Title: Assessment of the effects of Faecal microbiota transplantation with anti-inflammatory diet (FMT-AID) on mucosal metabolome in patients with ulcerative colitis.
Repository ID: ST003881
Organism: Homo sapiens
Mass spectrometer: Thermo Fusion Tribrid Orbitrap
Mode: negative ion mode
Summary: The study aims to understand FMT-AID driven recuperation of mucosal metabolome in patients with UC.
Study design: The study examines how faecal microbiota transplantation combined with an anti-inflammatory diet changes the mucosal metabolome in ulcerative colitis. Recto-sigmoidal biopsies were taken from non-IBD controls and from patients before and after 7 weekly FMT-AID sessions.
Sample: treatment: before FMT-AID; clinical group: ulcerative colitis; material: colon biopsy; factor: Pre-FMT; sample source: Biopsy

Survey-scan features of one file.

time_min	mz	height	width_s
6.80	330.0210	2.6e4	48
6.80	435.1341	2.1e4	48
6.80	215.9218	1.7e4	181
6.80	252.0047	1.4e4	39
6.80	116.9313	8.6e3	18
6.80	411.0813	7.6e3	14
6.80	231.8714	6.7e3	71
6.80	336.8909	6.3e3	39
6.80	406.9559	6.3e3	21
6.80	286.9085	5.8e3	14
6.83	209.0851	6.8e4	9
6.83	90.9942	4.5e4	57
6.83	326.2088	1.7e4	11
6.83	552.2791	1.6e4	11
6.83	89.0151	1.2e4	89
6.83	194.0164	1.1e4	34
6.83	112.9724	8.8e3	30
6.83	116.9146	6.6e3	16
6.86	413.2044	6.6e4	11
6.86	531.2788	3.2e4	11
6.86	715.8016	2.9e4	7
6.86	442.2310	1.8e4	11
6.86	327.1176	1.8e4	9
6.86	391.9915	1.1e4	59
6.86	229.1083	1.1e4	14
6.86	502.1182	1.0e4	43
6.86	195.0430	9.3e3	37
6.86	160.0437	9.2e3	267
6.86	174.9601	7.5e3	14
6.89	150.0559	6.2e4	62
6.89	243.1715	2.1e4	9
6.89	215.0925	1.9e4	36
6.89	543.2790	8.5e3	7
6.89	330.9209	6.9e3	16
6.89	243.1238	6.9e3	23
6.89	276.9687	6.7e3	23
6.92	91.0130	4.4e4	25
6.92	385.2459	3.4e4	11
6.92	196.0501	1.9e4	59
6.92	630.3111	1.2e4	7
6.92	89.0334	1.1e4	18
6.92	232.9319	7.0e3	94
6.92	137.0355	6.3e3	11
6.95	194.0511	1.7e4	36
6.95	203.0925	1.5e4	20
6.95	344.1830	1.4e4	14
6.95	194.0756	1.1e4	34
6.95	194.0391	8.9e3	34
6.95	283.9134	6.9e3	11
6.97	782.3335	3.1e4	11
6.97	325.5374	1.8e4	110
6.97	89.0260	1.4e4	16
6.97	174.9604	9.0e3	28
7.00	515.2838	5.7e4	9
7.00	652.2951	3.8e4	9
7.00	154.0145	1.9e4	371
7.00	324.0583	1.0e4	25
7.00	370.0577	8.9e3	25
7.00	179.0713	7.7e3	46
7.00	344.0404	7.1e3	11
7.03	91.0132	3.3e4	12
7.03	158.0029	2.8e4	59
7.03	213.0769	7.4e3	11
7.03	217.1082	7.3e3	7
7.03	100.0038	6.3e3	57
7.03	243.0334	6.2e3	12
7.03	254.9171	5.7e3	21
7.06	394.1622	3.8e4	11
7.06	233.9470	7.9e3	16
7.06	379.0504	6.9e3	30
7.06	180.8996	5.4e3	11
7.09	363.1200	5.6e4	9
7.09	547.2890	4.2e4	7
7.09	544.2780	2.6e4	14
7.09	205.0255	2.5e4	7
7.09	398.1911	1.9e4	9
7.09	358.1986	1.9e4	7
7.09	660.2537	1.6e4	11
7.09	458.0777	1.4e4	139
7.09	271.9294	9.9e3	195
7.09	454.1656	9.7e3	7
7.09	288.9361	6.3e3	16
7.12	429.0181	7.2e4	9
7.12	387.0982	5.0e4	9
7.12	90.9940	4.4e4	16
7.12	309.1070	3.7e4	11
7.12	297.0665	2.1e4	9
7.12	411.0595	2.0e4	7
7.12	492.1196	1.3e4	9
7.12	147.0450	7.9e3	80
7.15	699.3235	1.5e4	7
7.15	324.5295	9.0e3	114
7.15	393.1235	7.3e3	25
7.15	652.0816	6.4e3	9
7.15	160.8926	6.2e3	18
7.18	91.0133	3.8e4	12
7.18	731.8329	1.5e4	14
7.18	219.1239	9.4e3	11
7.21	318.0257	2.4e4	43
7.21	285.1709	2.0e4	9
7.24	872.4015	2.2e4	7
7.24	112.9990	2.0e4	50
7.24	659.2540	1.7e4	23
7.24	233.0069	1.6e4	25
7.24	243.1351	1.5e4	12
7.24	373.2095	1.3e4	7
7.24	292.4624	1.1e4	133
7.24	281.1396	1.0e4	7
7.24	257.1032	1.0e4	34
7.24	320.8865	8.6e3	43
7.24	164.0716	8.2e3	21
7.24	174.9603	7.2e3	16
7.24	344.0404	6.7e3	16
7.27	460.2416	7.8e4	9
7.27	735.3796	5.9e4	7
7.27	239.0926	2.1e4	9
7.27	438.5666	2.0e4	114
7.27	261.0295	1.4e4	14
7.27	305.0183	1.0e4	96
7.27	224.9994	7.8e3	44
7.27	196.0615	7.1e3	14
7.27	237.9079	6.8e3	20
7.27	95.0249	6.2e3	20
7.30	199.0588	6.4e4	14
7.30	216.0490	3.7e4	12
7.30	729.3794	2.6e4	9
7.30	193.0142	2.0e4	51
7.30	486.2571	1.6e4	7
7.30	213.9940	1.2e4	9
7.30	299.1138	1.2e4	11
7.30	563.1974	1.2e4	7
7.30	194.0510	1.0e4	7
7.30	194.0404	8.8e3	16
7.33	786.4012	3.2e4	7
7.33	746.3378	2.4e4	11
7.33	207.0143	2.0e4	11
7.33	328.2244	1.4e4	7
7.33	181.0506	9.8e3	66
7.33	330.8994	7.8e3	11
7.33	153.0556	7.6e3	53
7.33	222.9473	5.9e3	16
7.36	225.1133	7.4e4	9
7.36	167.0349	6.3e4	11
7.36	696.3578	1.9e4	9
7.36	406.1357	1.4e4	147
7.36	390.1706	1.3e4	7
7.36	744.3904	1.1e4	12
7.36	267.0724	8.3e3	108
7.36	246.9366	5.4e3	23
7.39	745.8982	6.1e4	7
7.39	230.9559	5.0e4	263
7.39	277.1560	2.8e4	9
7.39	186.0771	2.6e4	64
7.39	516.3041	2.1e4	7
7.39	659.3051	2.0e4	12
7.39	208.0544	1.6e4	467
7.39	528.2680	1.5e4	7
7.39	175.0975	1.2e4	16
7.39	448.1463	1.0e4	25
7.39	88.0403	8.0e3	80
7.39	142.9750	7.8e3	27
7.39	418.0970	6.7e3	30
7.39	142.0872	6.7e3	20
7.42	152.9784	2.9e4	293
7.42	203.0925	2.3e4	11
7.42	506.1895	1.9e4	14
7.42	112.9721	8.3e3	55
7.42	100.9258	7.6e3	30
7.42	116.9146	6.9e3	25
7.42	117.9248	6.5e3	23
7.42	259.1189	6.5e3	9
7.42	362.8754	6.4e3	14
7.45	208.0616	9.1e4	11
7.45	306.9377	2.1e4	181
7.45	845.8871	1.8e4	7
7.45	392.1653	1.2e4	7
7.45	372.2143	1.1e4	7
7.48	172.0978	5.6e4	12
7.48	302.0308	2.7e4	34
7.48	563.1409	2.1e4	11
7.48	387.1146	8.7e3	60
7.48	208.9346	5.4e3	20
7.51	527.2150	9.4e4	9
7.51	192.0666	4.2e4	14
7.51	472.2779	1.4e4	7
7.51	174.9515	8.2e3	44
7.54	275.1039	6.3e4	11
7.54	91.0127	4.7e4	12
7.54	340.2243	4.0e4	9
7.54	473.2255	2.0e4	7
7.54	270.9709	1.3e4	66
7.54	89.0334	1.1e4	99
7.54	240.0515	8.3e3	99
7.54	112.0515	7.5e3	50
7.54	90.9081	6.6e3	14
7.54	323.0288	5.5e3	9
7.57	319.0956	5.3e4	11
7.57	314.1149	3.1e4	9
7.57	145.0504	2.4e4	32
7.57	321.0924	1.8e4	14
7.57	300.1931	1.8e4	9
7.57	346.1145	1.5e4	12
7.57	199.0070	1.2e4	187
7.57	198.0408	7.1e3	36
7.57	232.9319	6.9e3	20
7.57	174.9301	6.2e3	18
7.60	514.2995	4.9e4	7
7.60	247.1189	2.5e4	7
7.60	690.3219	2.4e4	7
7.60	180.0666	2.2e4	108
7.60	182.9886	2.1e4	64
7.60	233.0432	1.5e4	9
7.60	543.2784	1.4e4	7
7.60	147.0450	1.2e4	18
7.60	237.0617	1.1e4	458
7.60	320.9534	1.0e4	66
7.63	209.0456	4.9e4	9
7.63	513.3045	3.6e4	5
7.63	544.2031	2.9e4	20
7.63	545.2737	2.9e4	7
7.63	632.3783	2.6e4	7
7.63	314.2088	2.1e4	16
7.63	545.2940	1.4e4	11
7.63	349.9068	1.4e4	165
7.63	174.9605	8.4e3	18
7.63	84.9905	8.0e3	105
7.66	204.0666	6.4e4	9
7.66	359.1251	4.1e4	9
7.66	616.3316	2.9e4	11
7.66	181.9917	1.0e4	128
7.69	283.1189	6.2e4	16
7.69	199.0976	4.7e4	14
7.69	343.1401	2.8e4	9
7.69	211.0612	2.1e4	453
7.69	742.3622	1.5e4	14
7.69	113.0606	9.9e3	64
7.69	145.9416	6.6e3	21
7.69	213.0760	6.1e3	21
7.71	431.0986	9.5e4	7
7.71	348.1931	7.9e4	9
7.71	642.3473	3.6e4	9
7.71	206.0823	3.5e4	9
7.71	280.9383	1.8e4	185
7.71	242.9760	8.1e3	44
7.71	100.9348	6.6e3	18
7.74	157.0505	5.7e4	20
7.74	251.0538	4.4e4	7
7.74	179.0349	4.3e4	73
7.74	710.3522	3.6e4	7
7.74	358.1986	3.4e4	9
7.74	139.0763	2.9e4	9
7.74	247.0362	2.0e4	9
7.74	528.7109	2.0e4	14
7.74	222.9502	1.1e4	27
7.77	144.0454	5.6e4	18
7.77	338.1723	4.0e4	11
7.77	635.2687	3.8e4	7
7.77	342.2400	2.5e4	18
7.77	184.0979	2.2e4	16
7.77	783.4788	1.8e4	7
7.77	320.1353	1.6e4	11
7.77	372.2143	1.4e4	9
7.77	209.9901	8.7e3	48
7.77	176.0353	7.4e3	23
7.80	345.1193	6.6e4	9
7.80	793.5075	5.8e4	7
7.80	263.0515	4.0e4	7
7.80	257.0345	3.8e4	7
7.80	111.0814	3.1e4	7
7.80	427.2564	2.2e4	7
7.80	112.9989	1.5e4	62
7.80	273.0075	1.4e4	12
7.80	331.0389	1.3e4	7
7.80	362.1096	1.2e4	7
7.80	255.1352	1.1e4	16
7.80	221.0304	7.2e3	30
7.83	138.0195	8.7e4	11
7.83	724.3259	7.1e4	7
7.83	299.1138	3.4e4	7
7.83	189.0768	2.6e4	16
7.83	270.0961	1.7e4	7
7.83	132.0487	1.2e4	116
7.83	562.2884	1.1e4	9
7.83	89.0257	1.0e4	39
7.83	169.0506	9.0e3	18
7.83	132.9483	6.3e3	9
7.86	456.1779	3.8e4	11
7.86	157.0869	2.1e4	39
7.86	135.0450	2.1e4	174
7.86	245.1032	1.4e4	34
7.86	529.2125	9.2e3	11
7.86	139.0399	8.2e3	28
7.89	442.2673	3.8e4	9
7.89	295.0396	2.4e4	32
7.89	479.2644	2.0e4	7
7.89	340.1879	1.8e4	7
7.89	180.0158	1.5e4	126
7.89	377.0329	1.3e4	105
7.89	503.2547	1.2e4	7
7.89	285.0983	9.0e3	25
7.89	214.0334	8.3e3	68
7.89	127.0036	6.9e3	14
7.92	782.4901	5.3e4	7
7.92	297.0363	1.3e4	114
7.92	89.0256	1.2e4	48
7.92	192.9935	1.0e4	128
7.92	301.1295	1.0e4	12
7.92	218.0824	9.5e3	11
7.92	493.1467	8.6e3	16
7.92	190.0509	8.3e3	16
7.95	271.0677	8.5e4	7
7.95	722.3297	5.2e4	7
7.95	504.2830	4.1e4	7
7.95	91.0137	2.3e4	21
7.95	248.1141	2.2e4	7
7.95	348.1301	2.0e4	7
7.95	596.2527	1.4e4	11
7.95	313.1295	1.4e4	7
7.95	310.9370	6.9e3	9
7.95	207.0663	6.4e3	16
7.98	90.9948	2.2e4	11
7.98	229.1082	1.5e4	30
7.98	222.0409	1.5e4	52
7.98	263.1138	1.4e4	12
7.98	359.1350	1.0e4	16
7.98	136.8916	1.0e4	133
7.98	696.2673	8.2e3	9
7.98	207.9676	6.4e3	14
7.98	178.9573	5.7e3	7
8.01	236.0929	9.6e4	12
8.01	175.0975	2.6e4	11
8.01	194.9059	2.5e4	117
8.01	248.0725	8.4e3	21
8.01	213.0765	5.8e3	11
8.04	127.0763	8.4e4	12
8.04	515.2837	3.9e4	7
8.04	239.0537	3.3e4	16
8.04	221.0820	2.2e4	14
8.04	219.0412	2.2e4	12
8.04	387.1203	2.0e4	9
8.04	254.9391	1.3e4	100
8.04	258.0985	1.2e4	12
8.04	691.1741	1.2e4	7
8.04	261.0358	1.1e4	11
8.04	112.0232	9.5e3	402
8.07	227.0926	7.6e4	9
8.07	168.0302	3.2e4	20
8.07	364.1251	3.1e4	204
8.07	269.1033	2.2e4	12
8.07	356.2557	1.9e4	11
8.07	477.2720	1.2e4	7
8.07	259.1189	1.0e4	9
8.07	164.0716	7.8e3	36
8.10	739.3423	5.4e4	5
8.10	468.2465	4.8e4	9
8.10	809.4423	4.0e4	5
8.10	767.8535	3.8e4	5
8.10	787.4578	3.0e4	7
8.10	385.1617	2.9e4	7
8.10	177.0556	2.4e4	9
8.10	195.0511	1.2e4	100
8.13	217.1082	4.9e4	11
8.13	90.9936	4.3e4	18
8.13	539.1820	2.9e4	18
8.13	343.1505	1.9e4	9
8.13	392.1829	1.1e4	21
8.13	240.0569	8.7e3	16
8.13	220.0616	6.7e3	7
8.16	387.1662	8.7e4	11
8.16	261.1345	7.9e4	9
8.16	200.0928	3.3e4	32
8.16	427.1976	2.7e4	12
8.16	396.0515	2.5e4	11
8.16	200.1292	2.2e4	7
8.16	385.1507	1.5e4	12
8.16	265.0719	1.0e4	11
8.16	174.9606	8.4e3	68
8.19	977.5322	2.9e4	7
8.19	692.3421	2.7e4	5
8.19	343.2086	2.6e4	9
8.19	684.7999	2.4e4	5
8.19	561.2239	2.1e4	9
8.19	343.1280	1.9e4	11
8.19	254.0544	1.8e4	98
8.19	303.1388	1.6e4	9
8.19	417.1768	1.3e4	7
8.19	241.0693	1.2e4	7
8.19	198.0408	1.1e4	21
8.19	373.1507	1.0e4	7
8.19	266.5378	8.4e3	36
8.19	397.0602	6.8e3	7
8.22	211.0548	1.6e4	20
8.22	193.0870	7.9e3	16
8.22	156.1029	7.3e3	9
8.25	173.5386	4.4e4	7
8.25	163.0611	1.8e4	21
8.25	437.2407	1.7e4	9
8.25	264.9749	1.1e4	9
8.25	297.0011	1.1e4	9
8.28	317.1145	6.3e4	18
